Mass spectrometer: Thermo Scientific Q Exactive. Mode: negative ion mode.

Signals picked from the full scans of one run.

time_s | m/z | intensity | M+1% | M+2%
1052 | 166.984 | 2.7e5 | - | -
1052 | 611.962 | 2.7e5 | - | -
1052 | 967.971 | 2.7e5 | - | -
1052 | 424.983 | 1.8e5 | - | -
1053 | 986.011 | 8.1e5 | - | -
1053 | 951.994 | 4.6e5 | 77 | -
1053 | 744.013 | 3.3e5 | - | -
1053 | 932.528 | 5.3e5 | - | -
1053 | 726.980 | 5.3e5 | - | -
1053 | 632.952 | 4.0e5 | - | -
1053 | 662.009 | 3.4e5 | - | -
1053 | 794.965 | 2.9e5 | - | -
1053 | 636.043 | 1.8e5 | - | -
1053 | 458.966 | 1.8e5 | - | -
1053 | 551.446 | 3.9e5 | - | -
1053 | 757.042 | 3.3e5 | - | -
1053 | 282.975 | 2.6e5 | - | -
1054 | 821.504 | 8.8e5 | - | -
1054 | 659.002 | 4.4e5 | - | -
1054 | 469.353 | 7.0e5 | - | -
1054 | 783.995 | 3.9e5 | - | -
1054 | 956.489 | 3.6e5 | - | -
1054 | 142.086 | 3.0e5 | - | -
1054 | 307.998 | 2.8e5 | - | -
1054 | 139.729 | 2.7e5 | - | -
1054 | 387.270 | 1.4e6 | - | -
1054 | 665.485 | 7.6e5 | - | -
1054 | 893.953 | 4.6e5 | - | -
1054 | 183.014 | 3.2e5 | - | -
1054 | 652.962 | 3.0e5 | - | -
1054 | 488.984 | 2.5e5 | - | -
1055 | 903.507 | 5.9e5 | - | -
1055 | 796.961 | 4.9e5 | - | -
1055 | 777.008 | 4.6e5 | - | -
1055 | 125.993 | 2.7e5 | - | -
1055 | 844.964 | 1.1e6 | - | -
1055 | 628.478 | 4.7e5 | - | -
1055 | 100.010 | 4.4e5 | - | -
1055 | 874.986 | 3.4e5 | - | -
1055 | 513.489 | 2.8e5 | - | -
1055 | 120.017 | 2.6e5 | - | -
1055 | 143.108 | 2.5e5 | - | -
1055 | 727.521 | 1.3e6 | - | -
1055 | 472.037 | 5.0e5 | - | -
1055 | 210.000 | 3.3e5 | - | -
1055 | 734.969 | 3.2e5 | - | -
1055 | 292.003 | 1.8e5 | - | -
1055 | 865.998 | 1.8e5 | - | -
1056 | 612.002 | 7.8e5 | - | -
1056 | 141.079 | 7.8e5 | - | -
1056 | 692.973 | 7.8e5 | - | -
1056 | 141.074 | 6.5e5 | - | -
1056 | 587.476 | 5.4e5 | - | -
1056 | 800.471 | 4.4e5 | - | -
1056 | 509.988 | 3.6e5 | - | -
1056 | 647.972 | 3.1e5 | - | -
1056 | 794.966 | 3.0e5 | - | -
1056 | 645.517 | 1.3e6 | - | -
1056 | 674.038 | 9.1e5 | - | -
1056 | 934.954 | 5.4e5 | - | -
1056 | 592.029 | 5.1e5 | - | -
1056 | 653.506 | 5.1e5 | - | -
1056 | 455.014 | 4.8e5 | - | -
1056 | 963.974 | 4.4e5 | - | -
1056 | 905.013 | 3.5e5 | - | -
1056 | 742.994 | 3.3e5 | - | -
1056 | 142.322 | 2.9e5 | - | -
1056 | 718.048 | 2.5e5 | - | -
1056 | 575.495 | 1.3e6 | - | -
1056 | 223.148 | 8.9e5 | - | -
1056 | 829.491 | 7.7e5 | - | -
1056 | 141.235 | 7.0e5 | - | -
1056 | 769.023 | 4.7e5 | - | -
1056 | 362.982 | 4.4e5 | - | -
1056 | 554.040 | 4.1e5 | - | -
1056 | 636.018 | 4.0e5 | - | -
1056 | 877.977 | 3.4e5 | - | -
1056 | 718.468 | 3.3e5 | - | -
1056 | 677.466 | 3.2e5 | - | -
1056 | 816.971 | 2.2e5 | - | -
1056 | 747.488 | 7.0e5 | - | -
1056 | 840.970 | 6.3e5 | - | -
1056 | 770.947 | 5.4e5 | - | -
1056 | 870.492 | 5.3e5 | - | -
1056 | 542.481 | 3.3e5 | - | -
1056 | 859.012 | 2.9e5 | - | -
1056 | 632.529 | 2.0e5 | - | -
1057 | 788.990 | 5.1e5 | - | -
1057 | 928.034 | 4.9e5 | - | -
1057 | 922.972 | 4.2e5 | 97 | -
1057 | 544.941 | 3.3e5 | - | -
1057 | 139.730 | 2.4e5 | - | -
1057 | 510.025 | 1.1e6 | - | -
1057 | 799.047 | 5.7e5 | - | -
1057 | 892.028 | 4.3e5 | - | -
1057 | 633.537 | 3.5e5 | - | -
1057 | 967.969 | 3.3e5 | - | -
1057 | 621.008 | 3.0e5 | - | -
1057 | 945.010 | 2.9e5 | - | -
1057 | 222.893 | 1.0e6 | - | -
1057 | 899.013 | 6.9e5 | - | -
1057 | 838.544 | 6.8e5 | - | -
1057 | 764.527 | 5.5e5 | - | -
1057 | 665.985 | 5.1e5 | - | -
1057 | 183.014 | 3.1e5 | - | -
1057 | 286.974 | 2.9e5 | - | -
1057 | 857.971 | 2.8e5 | - | -
1058 | 873.985 | 9.1e5 | - | -
1058 | 576.999 | 5.0e5 | - | -
1058 | 823.009 | 4.4e5 | - | -
1058 | 127.997 | 1.4e6 | - | -
1058 | 735.007 | 1.4e6 | - | -
1058 | 714.956 | 6.6e5 | - | -
1058 | 635.963 | 5.3e5 | - | -
1058 | 829.991 | 5.0e5 | - | -
1058 | 688.945 | 5.0e5 | - | -
1058 | 874.485 | 4.3e5 | - | -
1058 | 676.992 | 2.5e5 | - | -
1058 | 550.619 | 4.4e5 | - | -
1058 | 863.007 | 3.9e5 | - | -
1058 | 815.018 | 3.6e5 | - | -
1059 | 386.784 | 1.5e6 | 9 | -
1059 | 604.516 | 9.8e5 | - | -
1059 | 304.820 | 8.7e5 | - | -
1059 | 468.706 | 7.8e5 | - | -
1059 | 756.542 | 7.4e5 | - | -
1059 | 764.027 | 6.9e5 | - | -
1059 | 723.025 | 6.1e5 | - | -
1059 | 504.971 | 5.7e5 | - | -
1059 | 389.291 | 5.7e5 | - | -
1059 | 386.736 | 5.1e5 | - | -
1059 | 73.029 | 5.1e5 | - | -
1059 | 841.472 | 4.6e5 | - | -
1059 | 805.529 | 4.6e5 | - | -
1059 | 156.928 | 3.0e5 | - | -
1059 | 645.476 | 3.0e5 | - | -
1059 | 180.041 | 2.8e5 | - | -
1059 | 344.811 | 1.8e5 | - | -
1059 | 775.972 | 1.7e5 | - | -
1059 | 911.494 | 4.4e5 | - | -
1059 | 703.012 | 3.1e5 | - | -
1059 | 824.996 | 3.0e5 | - | -
1059 | 603.974 | 5.5e5 | - | -
1059 | 685.977 | 4.1e5 | - | -
1059 | 900.014 | 3.5e5 | - | -
1059 | 920.045 | 5.6e5 | - | -
1059 | 846.532 | 4.4e5 | - | -
1059 | 631.969 | 4.4e5 | - | -
1059 | 101.061 | 1.8e5 | - | -
1060 | 891.024 | 1.1e6 | 80 | -
1060 | 914.986 | 6.9e5 | - | -
1060 | 932.528 | 5.1e5 | - | -
1060 | 106.041 | 4.9e5 | - | -
1060 | 981.014 | 3.8e5 | - | -
1060 | 969.035 | 3.5e5 | - | -
1060 | 992.994 | 3.2e5 | - | -
1060 | 878.481 | 1.8e5 | - | -
1060 | 283.962 | 1.7e5 | - | -
1060 | 776.510 | 7.9e5 | - | -
1060 | 973.029 | 6.4e5 | 77 | -
1060 | 308.031 | 5.5e5 | - | -
1060 | 387.318 | 5.0e5 | - | -
1060 | 878.962 | 4.5e5 | - | -
1060 | 882.473 | 3.9e5 | - | -
1060 | 362.982 | 3.9e5 | - | -
1060 | 621.999 | 3.3e5 | - | -
1060 | 521.970 | 3.1e5 | - | -
1060 | 469.420 | 2.7e5 | - | -
1060 | 468.641 | 2.5e5 | - | -
1060 | 82.003 | 6.3e5 | - | -
1060 | 933.027 | 2.7e5 | - | -
1061 | 715.539 | 5.7e5 | - | -
1061 | 885.965 | 4.8e5 | - | -
1061 | 139.729 | 4.2e5 | - | -
1061 | 142.322 | 3.8e5 | - | -
1061 | 636.043 | 3.2e5 | - | -
1061 | 424.983 | 3.0e5 | - | -
1061 | 595.492 | 2.9e5 | - | -
1061 | 978.024 | 2.7e5 | - | -
1061 | 768.523 | 1.1e6 | - | -
1061 | 858.011 | 8.9e5 | 55 | -
1061 | 687.021 | 7.6e5 | - | -
1061 | 723.025 | 6.1e5 | - | -
1061 | 955.988 | 5.7e5 | - | -
1061 | 797.543 | 5.5e5 | - | -
1061 | 616.998 | 5.2e5 | - | -
1061 | 899.512 | 4.2e5 | - | -
1061 | 587.475 | 1.7e5 | - | -
1061 | 698.500 | 1.5e6 | - | -
1061 | 717.045 | 1.3e6 | - | -
1061 | 653.004 | 1.1e6 | 33 | -
1061 | 305.229 | 9.2e5 | - | -
1061 | 728.022 | 7.4e5 | - | -
1061 | 717.016 | 4.6e5 | - | -
1061 | 740.978 | 4.6e5 | - | -
1061 | 551.445 | 4.5e5 | - | -
1061 | 619.021 | 1.8e5 | - | -
1062 | 387.267 | 1.6e6 | - | -
1062 | 850.024 | 1.4e6 | 71 | -
1062 | 817.009 | 1.3e6 | 30 | -
